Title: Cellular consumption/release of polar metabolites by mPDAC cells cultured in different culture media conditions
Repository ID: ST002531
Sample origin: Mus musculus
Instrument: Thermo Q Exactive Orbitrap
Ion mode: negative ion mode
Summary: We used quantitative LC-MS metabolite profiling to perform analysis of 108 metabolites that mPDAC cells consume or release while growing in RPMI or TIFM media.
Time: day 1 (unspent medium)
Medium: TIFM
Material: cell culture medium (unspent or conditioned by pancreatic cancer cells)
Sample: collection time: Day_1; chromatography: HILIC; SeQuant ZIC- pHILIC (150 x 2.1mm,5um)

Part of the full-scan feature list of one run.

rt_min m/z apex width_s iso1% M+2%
6.56 100.986 5.0e5 57 - -
6.58 104.000 1.2e6 8 - -
6.62 131.092 6.0e5 15 8 -
6.68 178.074 1.8e6 13 6 1
6.68 116.073 6.2e5 13 6 -
6.70 94.981 7.2e6 19 - -
6.70 271.064 7.3e5 17 12 -
6.70 96.971 5.0e5 14 - -
6.70 330.072 2.9e5 14 - -
6.72 267.076 2.6e6 17 10 1
6.80 133.053 5.8e6 7 - -
6.82 104.000 1.4e6 17 - -
6.86 128.036 5.4e6 10 - -
6.86 148.045 4.1e6 10 5 4
6.86 84.010 1.5e6 5 - -
6.86 322.012 4.4e5 18 12 -
6.88 94.981 6.2e6 19 - -
6.88 92.035 9.7e5 16 - -
6.90 84.010 1.7e6 20 - -
6.90 89.025 1.5e6 7 - -
6.92 203.084 1.1e6 18 12 -
7.04 133.053 1.7e7 13 - -
7.04 91.004 2.2e6 7 - -
7.14 128.036 1.6e7 14 - -
7.14 111.021 2.8e5 32 - -
7.16 155.011 2.0e6 30 5 -
7.20 133.053 2.7e7 10 - -
7.22 262.097 3.0e5 14 9 -
7.24 128.036 1.8e7 11 5 1
7.24 307.020 2.1e6 31 - -
7.24 242.080 2.9e5 16 13 -
7.26 132.050 8.9e5 19 - -
7.28 302.003 1.4e6 32 10 7
7.28 195.907 2.7e5 78 9 -
7.30 89.025 5.9e5 10 - -
7.38 140.987 1.0e6 30 2 4
7.38 187.074 6.3e5 10 8 -
7.42 91.004 1.0e7 19 2 -
7.44 218.965 5.0e5 14 - -
7.46 194.908 1.7e6 78 - -
7.46 239.062 5.0e5 8 10 4
7.46 272.885 4.2e5 73 - -
7.48 94.981 4.9e6 8 - -
7.48 84.010 1.9e6 10 - -
7.48 197.105 2.8e5 19 - -
7.50 235.956 5.2e5 37 - -
7.54 94.981 7.5e6 8 - -
7.56 84.010 1.9e6 7 - -
7.62 232.927 4.3e5 36 - -
7.66 100.986 4.2e5 11 - -
7.66 290.039 3.0e5 11 - -
7.70 116.073 8.2e6 13 0 -
7.70 117.076 3.9e5 11 7 -
7.70 95.981 3.5e5 16 - -
7.70 121.089 2.8e5 11 - -
7.72 104.000 1.5e6 12 - -
7.80 94.981 9.2e6 14 - -
7.80 303.062 6.4e5 11 10 -
7.80 96.971 5.2e5 17 - -
7.82 151.027 1.6e7 14 5 -
7.82 214.024 3.0e5 16 - -
7.84 100.986 5.1e5 49 - -
7.84 95.981 4.3e5 10 - -
7.90 94.981 9.5e6 5 - -
7.92 84.010 2.3e6 5 - -
7.94 172.959 3.3e6 38 - -
7.94 104.000 1.6e6 11 - -
7.94 173.959 3.1e5 37 17 -
8.00 104.000 1.7e6 19 - -
8.00 181.102 5.7e5 12 - -
8.04 94.981 1.0e7 5 - -
8.04 114.057 5.3e6 13 5 -
8.04 119.074 2.9e6 12 - -
8.04 84.010 2.2e6 7 - -
8.06 156.079 7.1e7 5 - -
8.06 271.143 3.4e5 8 - -
8.11 156.071 7.9e5 15 - -
8.11 156.086 7.3e5 14 - -
8.15 313.166 1.4e6 15 - -
8.15 319.152 1.0e6 12 - -
8.15 199.085 6.8e5 9 - -
8.15 178.061 6.8e5 18 - -
8.15 202.085 5.2e5 13 - -
8.15 256.005 3.9e5 20 - -
8.17 156.079 1.4e8 8 0 1
8.17 321.152 6.1e7 14 1 2
8.17 320.156 1.4e7 14 - -
8.17 155.076 4.2e6 14 - -
8.17 192.056 3.4e6 19 - -
8.17 194.053 1.1e6 19 - -
8.17 182.076 1.1e6 19 - -
8.17 485.228 4.5e5 12 - -
8.17 216.046 2.8e5 26 - -
8.19 260.054 1.7e6 20 - -
8.19 219.075 1.6e6 19 - -
8.19 486.224 1.0e6 12 - -
8.19 478.238 4.9e5 12 - -
8.19 105.039 3.2e5 14 - -
8.19 76.971 3.0e5 18 - -
8.21 180.068 2.1e6 16 11 -
8.21 337.155 7.2e5 14 15 -
8.21 92.035 4.7e5 19 - -
8.21 259.057 4.3e5 21 - -
8.21 138.068 3.5e5 15 - -
8.21 181.079 3.1e5 18 - -
8.25 94.981 1.3e7 18 - -
8.25 270.092 2.5e6 12 4 2
8.25 105.020 9.5e5 13 - -
8.25 269.096 6.0e5 11 - -
8.27 156.087 7.2e5 11 - -
8.31 84.010 2.4e6 15 - -
8.31 104.000 1.8e6 6 - -
8.31 116.929 5.5e5 120 - -
8.33 94.981 1.2e7 5 - -
8.33 96.971 5.7e5 34 - -
8.37 338.032 1.2e6 17 12 6
8.37 95.981 5.2e5 32 - -
8.37 170.998 4.0e5 82 - -
8.37 337.036 2.7e5 14 - -
8.41 76.971 3.1e5 7 - -
8.45 84.010 2.5e6 13 - -
8.47 104.000 1.7e6 23 - -
8.47 222.100 5.9e5 13 9 -
8.49 94.981 1.2e7 20 - -
8.49 96.971 5.5e5 10 - -
8.51 172.959 6.6e6 18 - -
8.51 174.956 4.4e5 30 - -
8.53 194.908 1.3e6 33 - -
8.53 235.956 7.0e5 27 - -
8.57 154.949 4.6e5 31 - -
8.57 76.971 3.4e5 11 - -
8.61 182.086 5.7e6 11 - -
8.61 100.986 4.6e5 12 - -
8.63 95.981 5.4e5 18 - -
8.63 96.971 5.4e5 7 - -
8.65 173.959 6.3e5 31 - -
8.67 169.057 4.8e5 12 - -
8.67 139.044 4.8e5 11 - -
8.67 310.905 3.5e5 25 - -
8.69 343.024 3.2e5 12 10 12
8.73 297.088 5.4e5 12 - -
8.75 232.927 9.6e5 31 - -
8.77 94.981 1.3e7 33 - -
8.77 95.981 5.7e5 6 - -
8.77 96.978 3.7e5 82 - -
8.79 167.023 6.2e5 10 6 -
8.81 104.000 1.6e6 12 - -
8.81 80.917 9.3e5 5 - -
8.81 78.919 8.8e5 5 - -
8.87 96.971 3.3e6 4 - -
8.87 140.920 7.0e5 11 3 -
8.89 254.884 3.9e6 12 - -
8.89 252.886 3.7e6 12 - -
8.89 80.917 1.3e6 8 - -
8.89 78.919 1.2e6 10 - -
8.89 142.918 8.1e5 11 - -
8.89 332.862 7.0e5 12 18 9
8.89 330.864 6.1e5 13 - -
8.91 255.884 3.6e5 12 13 -
8.91 253.886 3.6e5 12 - -
8.93 84.010 2.8e6 22 - -
8.97 192.056 5.9e5 18 - -
8.97 238.963 3.2e5 8 - -
8.99 98.968 3.0e7 6 - -
8.99 268.903 4.4e5 11 - -
9.01 208.936 2.5e7 20 - -
9.01 210.933 1.0e7 20 - -
9.01 286.914 3.2e6 19 - -
9.01 209.936 2.3e6 20 11 36
9.01 130.958 1.7e6 19 - -
9.01 212.930 5.6e5 19 - -
9.01 287.914 4.4e5 18 - -
9.03 288.911 1.3e6 19 - -
9.03 132.955 6.2e5 19 - -
9.05 157.038 9.2e6 11 4 -
9.05 193.015 2.3e6 10 4 34
9.05 217.050 3.7e5 12 - -
9.05 96.962 3.2e5 7 - -
9.09 96.970 1.6e8 12 1 34
9.09 84.010 2.9e6 12 - -
9.09 312.911 1.2e6 12 30 46
9.11 330.922 1.7e6 10 23 40
9.11 128.893 5.2e5 10 15 103
9.11 94.926 4.7e5 13 - -
9.11 198.956 3.0e5 17 - -
9.11 117.020 2.9e5 14 - -
9.13 92.929 6.6e5 13 - -
9.13 252.944 3.3e5 8 - -
9.13 72.944 2.9e5 11 - -
9.15 96.968 1.1e6 13 - -
9.15 96.980 5.4e5 10 - -
9.15 96.966 5.2e5 14 - -
9.15 329.925 4.8e5 11 - -
9.15 132.869 3.7e5 26 - -
9.15 96.963 3.4e5 5 - -
9.15 96.957 2.9e5 6 - -
9.15 311.914 2.8e5 13 - -
9.17 98.968 6.0e7 7 1 1
9.17 128.036 1.4e6 17 - -
9.17 133.053 8.1e5 17 - -
9.19 96.971 1.6e8 11 - -
9.21 134.896 1.1e6 24 - -
9.21 150.032 3.2e5 14 - -
9.23 319.009 9.5e5 7 12 35
9.23 210.101 5.1e5 7 - -
9.23 283.032 4.3e5 14 - -
9.23 318.013 2.8e5 6 - -
9.25 215.035 5.8e7 17 6 34
9.25 221.055 6.8e6 17 - -
9.25 223.052 2.2e6 17 - -
9.25 98.975 6.1e5 7 - -
9.25 197.810 6.1e5 25 - -
9.25 195.813 4.4e5 25 - -
9.25 220.051 3.5e5 15 - -
9.25 136.893 3.1e5 24 - -
9.25 199.807 3.0e5 25 - -
9.27 293.012 3.1e5 14 - -
9.28 215.026 2.8e5 17 - -
9.30 101.025 4.0e5 6 - -
9.32 76.971 3.1e5 11 - -
9.34 84.010 2.8e6 17 - -
9.36 118.052 9.1e6 13 3 -
9.36 104.000 1.2e6 9 - -
9.36 95.981 5.8e5 17 - -
9.38 101.025 8.6e5 5 - -
9.38 76.971 3.4e5 8 - -
9.40 122.065 4.8e5 12 - -
9.40 205.037 3.5e5 13 - -
9.42 154.063 5.7e6 14 5 -
9.44 160.084 1.5e6 14 - -
9.44 101.025 9.0e5 5 - -
9.46 298.117 8.2e5 16 11 -
9.48 94.981 1.6e7 18 - -
9.48 129.020 4.1e5 13 - -
9.48 299.159 2.8e5 12 - -
9.50 88.041 1.2e7 7 - -
9.50 84.010 2.6e6 7 - -
9.50 318.099 1.7e6 13 11 3
9.50 171.008 8.7e5 13 3 -
9.50 340.149 2.9e5 14 10 -
9.52 88.041 2.0e7 8 - -
9.54 334.128 7.0e5 16 16 -
9.56 130.063 1.8e7 14 4 -
9.56 367.108 3.4e6 20 14 3
9.56 104.000 1.4e6 7 - -
9.56 373.129 7.9e5 19 - -
9.56 76.971 3.6e5 7 - -
9.58 84.010 3.0e6 18 - -
9.58 366.112 8.8e5 20 - -
9.60 310.128 1.3e6 14 11 -
9.60 91.051 8.2e5 12 - -
9.60 89.044 5.0e5 13 13 -
9.66 88.041 1.6e7 6 - -
9.66 96.971 9.6e6 19 - -
9.66 242.054 9.0e5 24 - -
9.66 71.014 7.6e5 5 - -
9.66 131.036 4.6e5 16 7 -
9.66 205.054 2.8e5 32 - -
9.68 113.025 2.2e6 21 5 -
9.68 149.047 3.8e5 20 - -
9.68 547.172 3.5e5 14 19 -
9.68 365.143 3.1e5 13 - -
9.70 179.058 7.3e6 22 7 1
9.70 161.047 2.0e6 22 6 -
9.70 101.025 1.9e6 21 4 -
9.70 359.123 1.3e6 13 13 3
9.70 143.036 1.1e6 22 7 -
9.70 185.078 8.6e5 19 - -
9.70 118.042 3.0e5 21 - -
9.70 361.010 2.9e5 16 13 -
9.72 89.025 3.6e6 14 3 -
9.72 119.036 1.7e6 14 4 -
9.72 71.014 9.2e5 6 4 -
9.72 92.035 4.5e5 32 - -
9.72 76.971 3.9e5 13 - -
9.74 124.008 8.5e6 4 - -
9.74 145.063 6.8e6 5 - -
9.74 167.067 7.7e5 15 - -
9.74 346.059 4.0e5 12 10 -
9.76 325.128 1.7e6 9 13 2
9.78 88.041 2.6e6 9 - -
9.78 71.014 6.3e5 8 5 -
9.78 330.145 4.8e5 9 - -
9.81 94.981 1.7e7 22 - -
9.81 304.073 3.1e6 12 9 4
9.81 307.077 4.9e5 21 - -
9.81 310.093 3.3e5 12 - -
9.81 271.006 3.2e5 9 - -
9.83 104.000 1.3e6 20 - -
9.83 96.978 4.7e5 57 - -
9.85 145.063 1.9e7 13 5 -
9.85 150.080 5.8e6 13 - -
9.85 76.971 3.9e5 8 - -
9.85 124.003 3.9e5 7 - -
9.85 127.052 3.1e5 9 - -
9.85 165.021 2.7e5 16 - -
9.87 126.004 9.5e5 7 8 -
9.87 270.079 3.6e5 13 11 -
9.91 79.958 3.9e5 11 - -
9.91 124.013 3.6e5 17 - -
9.95 124.008 5.7e7 13 1 2
9.95 249.024 1.5e6 15 4 10
9.95 98.968 1.2e6 6 - -
9.95 125.008 2.8e5 17 - -
9.97 127.012 1.5e7 17 - -
9.97 252.028 8.4e5 14 - -
9.99 101.025 1.1e6 13 - -
9.99 129.008 7.9e5 17 - -
9.99 135.061 4.3e5 8 - -
9.99 124.004 3.9e5 11 - -
10.03 131.047 2.5e6 13 4 -
10.05 135.061 4.3e5 7 - -
10.09 98.968 1.0e6 9 - -
10.11 94.981 1.6e7 15 - -
10.11 195.082 5.6e6 12 - -
10.11 188.058 2.9e6 12 7 1
10.11 167.067 1.1e6 13 - -
10.11 95.981 7.0e5 91 - -
10.15 104.000 1.4e6 31 - -
10.15 300.979 8.4e5 13 - -
10.15 102.057 3.2e5 7 - -
10.17 297.975 2.7e6 15 - -
10.17 101.025 9.1e5 18 - -
10.17 375.953 3.7e5 12 19 16
10.17 299.971 2.9e5 15 - -
10.19 74.025 4.8e5 4 - -
10.19 235.955 4.1e5 15 - -
10.19 232.927 3.7e5 12 - -
10.21 172.959 3.6e6 12 - -
10.21 102.057 3.4e5 20 - -
10.21 173.959 2.9e5 13 16 -
10.23 76.032 2.4e6 5 - -
10.23 208.936 7.2e5 14 - -
10.23 210.933 3.1e5 13 - -
10.25 146.047 3.5e6 6 - -
10.25 74.025 3.5e6 4 - -
10.25 281.013 1.5e6 7 - -
10.25 278.003 9.8e5 7 - -
10.25 287.111 3.9e5 7 9 -
10.29 107.046 7.2e6 9 - -
10.29 104.036 4.8e6 8 - -
10.29 306.079 5.1e5 11 - -
10.31 318.107 6.1e5 13 - -
10.31 325.031 6.0e5 7 - -
10.31 266.942 3.2e5 8 - -
10.33 320.014 9.6e5 8 10 6
10.33 188.964 4.1e5 9 - -
10.35 74.025 9.2e6 11 2 1
10.35 110.986 2.9e6 11 - -
10.37 76.032 9.9e6 7 - -
10.37 258.040 4.9e5 8 9 -
10.37 78.960 4.6e5 12 - -
10.37 263.057 3.3e5 8 - -
10.39 146.047 7.6e7 8 5 1
10.41 151.064 4.5e7 14 0 1
10.41 174.042 1.8e7 12 6 1
10.41 150.061 1.3e6 14 - -
10.41 180.992 3.7e5 12 - -
10.42 128.036 3.1e6 18 - -
10.42 244.061 1.8e6 12 7 -
10.42 133.053 1.5e6 16 - -
10.42 146.041 5.9e5 11 - -
10.42 146.042 3.9e5 12 - -
10.42 182.060 3.4e5 13 - -
10.42 130.052 3.2e5 12 - -
10.44 76.032 4.7e6 8 - -
10.46 194.050 2.7e6 12 - -
10.46 180.110 4.3e5 14 - -
10.48 174.090 1.6e6 12 6 -
10.48 131.084 4.3e5 12 - -
10.50 152.048 7.1e6 12 - -
10.54 136.045 3.8e7 5 - -
10.54 132.031 2.7e7 5 - -
10.54 104.000 1.3e6 15 - -
10.58 160.063 4.0e5 12 6 -
10.60 115.005 2.7e5 13 - -
10.62 136.045 5.1e7 11 0 1
10.62 132.031 3.7e7 11 4 1
10.62 135.041 1.2e6 14 - -
10.62 119.018 3.1e5 14 - -
10.62 291.065 2.8e5 9 - -
10.66 120.030 3.7e5 11 - -
10.66 136.040 2.9e5 12 - -
10.68 121.034 9.8e6 11 - -
10.68 76.040 1.2e6 8 - -
10.70 94.981 1.6e7 6 - -
10.70 305.998 5.8e5 15 - -
10.72 310.011 7.6e5 21 - -
10.72 117.020 6.7e5 4 - -
10.72 76.971 4.3e5 12 - -
10.74 129.020 8.8e6 13 5 1
10.74 85.030 5.9e5 12 4 -
10.74 98.968 5.7e5 11 - -
10.78 94.981 1.6e7 13 0 3
10.78 104.000 1.2e6 32 - -
10.80 210.030 2.4e6 12 4 1
10.80 90.020 7.5e5 12 - -
10.80 163.036 3.1e5 13 - -
10.84 181.046 1.2e7 12 - -
10.84 175.026 2.7e6 12 6 1
